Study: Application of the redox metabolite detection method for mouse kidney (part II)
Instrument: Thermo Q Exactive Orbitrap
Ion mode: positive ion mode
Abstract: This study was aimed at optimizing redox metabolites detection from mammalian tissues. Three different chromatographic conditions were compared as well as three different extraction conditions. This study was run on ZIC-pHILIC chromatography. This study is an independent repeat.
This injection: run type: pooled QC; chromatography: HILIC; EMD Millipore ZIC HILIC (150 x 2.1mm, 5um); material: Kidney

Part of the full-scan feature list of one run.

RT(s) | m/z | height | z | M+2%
595 | 350.022 | 1.0e5 | - | -
595 | 141.139 | 8.2e4 | - | -
595 | 213.018 | 8.2e4 | - | -
595 | 276.166 | 6.5e4 | - | -
595 | 113.071 | 6.1e4 | - | -
595 | 372.004 | 5.8e4 | - | -
595 | 572.489 | 5.7e4 | - | -
595 | 492.405 | 5.7e4 | - | -
595 | 139.055 | 4.9e4 | - | -
595 | 173.154 | 4.3e4 | - | -
595 | 230.175 | 4.3e4 | - | -
595 | 392.017 | 4.2e4 | - | -
596 | 328.125 | 1.6e5 | - | -
596 | 314.096 | 1.0e5 | - | -
596 | 345.035 | 8.7e4 | - | -
596 | 251.994 | 5.4e4 | - | -
596 | 420.065 | 4.4e4 | - | -
596 | 145.061 | 4.3e4 | - | -
596 | 254.175 | 3.9e4 | - | -
598 | 388.998 | 1.5e5 | - | -
598 | 190.047 | 1.2e5 | - | -
598 | 215.114 | 9.7e4 | - | -
598 | 315.130 | 9.7e4 | - | -
598 | 367.017 | 8.6e4 | - | -
598 | 197.154 | 5.6e4 | - | -
598 | 374.063 | 5.3e4 | - | -
598 | 232.959 | 5.3e4 | - | -
598 | 156.150 | 5.0e4 | - | -
598 | 321.166 | 4.7e4 | - | -
599 | 182.165 | 3.2e5 | - | -
599 | 250.093 | 1.8e5 | - | -
599 | 275.160 | 1.6e5 | - | -
599 | 272.980 | 1.3e5 | - | -
599 | 310.113 | 1.3e5 | - | -
599 | 468.017 | 1.2e5 | - | -
599 | 253.008 | 1.1e5 | - | -
599 | 287.135 | 9.2e4 | - | -
599 | 238.967 | 6.9e4 | - | -
599 | 336.140 | 6.4e4 | - | -
599 | 476.199 | 6.0e4 | - | -
599 | 302.063 | 5.8e4 | - | -
599 | 132.102 | 5.8e4 | - | -
599 | 296.160 | 5.6e4 | - | -
599 | 450.006 | 5.6e4 | - | -
599 | 243.109 | 5.1e4 | - | -
599 | 225.196 | 5.1e4 | - | -
599 | 284.053 | 4.7e4 | - | -
599 | 399.235 | 4.4e4 | - | -
599 | 189.149 | 3.7e4 | - | -
602 | 358.123 | 1.1e5 | - | -
602 | 504.180 | 8.5e4 | - | -
602 | 238.092 | 8.1e4 | - | -
602 | 214.032 | 4.7e4 | - | -
602 | 149.060 | 4.0e4 | - | -
602 | 280.163 | 3.8e4 | - | -
604 | 275.052 | 2.4e5 | - | -
604 | 472.002 | 1.1e5 | - | -
604 | 115.123 | 9.8e4 | - | -
604 | 260.074 | 6.8e4 | - | -
604 | 297.034 | 6.3e4 | - | -
604 | 185.154 | 5.6e4 | - | -
604 | 272.124 | 4.7e4 | - | -
604 | 111.117 | 4.3e4 | - | -
604 | 246.145 | 3.9e4 | - | -
606 | 246.156 | 2.5e5 | - | -
606 | 249.063 | 1.7e5 | - | -
606 | 360.150 | 1.4e5 | - | -
606 | 369.007 | 1.3e5 | - | -
606 | 164.055 | 1.2e5 | - | -
606 | 339.070 | 7.2e4 | - | -
606 | 97.029 | 5.9e4 | - | -
608 | 284.197 | 2.9e5 | - | -
608 | 270.100 | 2.9e5 | - | -
608 | 339.264 | 2.6e5 | - | -
608 | 315.059 | 2.6e5 | - | -
608 | 652.054 | 2.3e5 | - | -
608 | 212.043 | 2.2e5 | - | -
608 | 236.998 | 1.9e5 | - | -
608 | 245.061 | 1.9e5 | - | -
608 | 227.064 | 1.9e5 | - | -
608 | 348.213 | 1.7e5 | - | -
608 | 281.149 | 1.7e5 | - | -
608 | 314.075 | 1.4e5 | - | -
608 | 216.098 | 1.3e5 | - | -
608 | 210.061 | 1.2e5 | - | -
608 | 322.066 | 1.2e5 | - | -
608 | 138.055 | 1.1e5 | - | -
608 | 202.107 | 1.0e5 | - | -
608 | 337.041 | 9.9e4 | - | -
608 | 233.027 | 9.8e4 | - | -
608 | 336.008 | 9.4e4 | - | -
608 | 469.019 | 9.2e4 | - | -
608 | 337.079 | 8.7e4 | - | -
608 | 420.163 | 8.5e4 | - | -
608 | 112.051 | 7.8e4 | - | -
608 | 277.116 | 7.1e4 | - | -
608 | 74.098 | 7.0e4 | - | -
608 | 188.056 | 6.5e4 | - | -
608 | 388.182 | 6.0e4 | - | -
608 | 381.079 | 5.6e4 | - | -
608 | 422.036 | 5.5e4 | - | -
608 | 270.982 | 5.5e4 | - | -
608 | 646.039 | 5.0e4 | - | -
608 | 234.185 | 4.9e4 | - | -
608 | 292.082 | 4.7e4 | - | -
608 | 238.180 | 4.2e4 | - | -
608 | 179.064 | 4.1e4 | - | -
608 | 257.153 | 3.4e4 | - | -
608 | 96.957 | 3.4e4 | - | -
610 | 320.035 | 3.2e5 | - | -
610 | 511.097 | 2.8e5 | - | -
610 | 527.159 | 1.7e5 | - | -
610 | 451.008 | 1.4e5 | - | -
610 | 288.155 | 1.1e5 | - | -
610 | 428.177 | 7.3e4 | - | -
610 | 214.969 | 6.9e4 | - | -
610 | 533.080 | 5.8e4 | - | -
610 | 167.154 | 5.4e4 | - | -
610 | 142.050 | 4.8e4 | - | -
610 | 163.112 | 3.6e4 | - | -
613 | 174.998 | 1.6e5 | - | -
613 | 144.987 | 7.3e4 | - | -
613 | 193.008 | 6.9e4 | - | -
613 | 615.155 | 5.8e4 | - | -
613 | 217.191 | 5.7e4 | - | -
613 | 304.100 | 4.6e4 | - | -
613 | 300.167 | 4.4e4 | - | -
613 | 297.058 | 3.8e4 | - | -
613 | 170.118 | 3.8e4 | - | -
613 | 180.102 | 3.7e4 | - | -
615 | 450.158 | 3.0e5 | - | -
615 | 357.123 | 2.5e5 | - | -
615 | 156.987 | 2.1e5 | - | -
615 | 191.066 | 1.8e5 | - | -
615 | 353.112 | 1.2e5 | - | -
615 | 451.240 | 9.1e4 | - | -
615 | 261.155 | 8.7e4 | - | -
615 | 282.118 | 8.1e4 | - | -
615 | 382.990 | 5.4e4 | - | -
615 | 367.012 | 5.0e4 | - | -
615 | 371.229 | 4.9e4 | - | -
615 | 357.081 | 4.8e4 | - | -
615 | 358.209 | 4.5e4 | - | -
615 | 74.060 | 4.4e4 | - | -
615 | 173.154 | 4.3e4 | - | -
615 | 256.094 | 4.0e4 | - | -
615 | 169.086 | 3.8e4 | - | -
615 | 186.185 | 3.4e4 | - | -
615 | 270.974 | 3.2e4 | - | -
615 | 116.053 | 3.1e4 | - | -
617 | 244.093 | 3.1e5 | - | -
617 | 484.111 | 1.8e5 | - | -
617 | 303.166 | 1.5e5 | - | -
617 | 262.103 | 1.2e5 | - | -
617 | 231.097 | 1.1e5 | - | -
617 | 213.048 | 9.6e4 | - | -
617 | 228.018 | 7.6e4 | - | -
617 | 367.121 | 7.6e4 | - | -
617 | 278.012 | 6.5e4 | - | -
617 | 318.130 | 6.1e4 | - | -
617 | 100.024 | 5.3e4 | - | -
617 | 153.127 | 4.8e4 | - | -
617 | 208.973 | 4.8e4 | - | -
617 | 299.028 | 4.8e4 | - | -
617 | 233.915 | 4.3e4 | - | -
617 | 177.091 | 4.1e4 | - | -
617 | 506.094 | 3.6e4 | - | -
617 | 165.091 | 2.9e4 | - | -
619 | 175.083 | 1.8e5 | - | -
619 | 196.980 | 1.8e5 | - | -
619 | 277.046 | 8.0e4 | - | -
619 | 337.088 | 4.7e4 | - | -
619 | 226.159 | 4.4e4 | - | -
619 | 265.180 | 4.2e4 | - | -
621 | 300.192 | 2.8e5 | 1 | -
621 | 285.156 | 2.6e5 | - | -
621 | 311.164 | 1.1e5 | - | -
621 | 439.143 | 7.3e4 | - | -
621 | 585.047 | 5.6e4 | - | -
621 | 241.118 | 5.5e4 | - | -
621 | 96.957 | 5.2e4 | - | -
621 | 292.956 | 5.2e4 | - | -
621 | 183.102 | 4.6e4 | - | -
621 | 245.074 | 4.5e4 | - | -
621 | 116.071 | 4.2e4 | - | -
621 | 396.916 | 3.9e4 | - | -
621 | 294.206 | 3.7e4 | - | -
621 | 193.122 | 3.7e4 | - | -
621 | 180.087 | 3.6e4 | - | -
621 | 280.162 | 3.5e4 | - | -
623 | 393.018 | 3.1e5 | - | -
623 | 126.103 | 2.2e5 | - | -
623 | 233.149 | 1.6e5 | - | -
623 | 290.084 | 1.5e5 | - | -
623 | 235.092 | 1.5e5 | - | -
623 | 415.000 | 7.8e4 | - | -
623 | 141.051 | 7.5e4 | - | -
623 | 284.995 | 7.3e4 | - | -
623 | 202.922 | 7.2e4 | - | -
623 | 278.987 | 7.1e4 | - | -
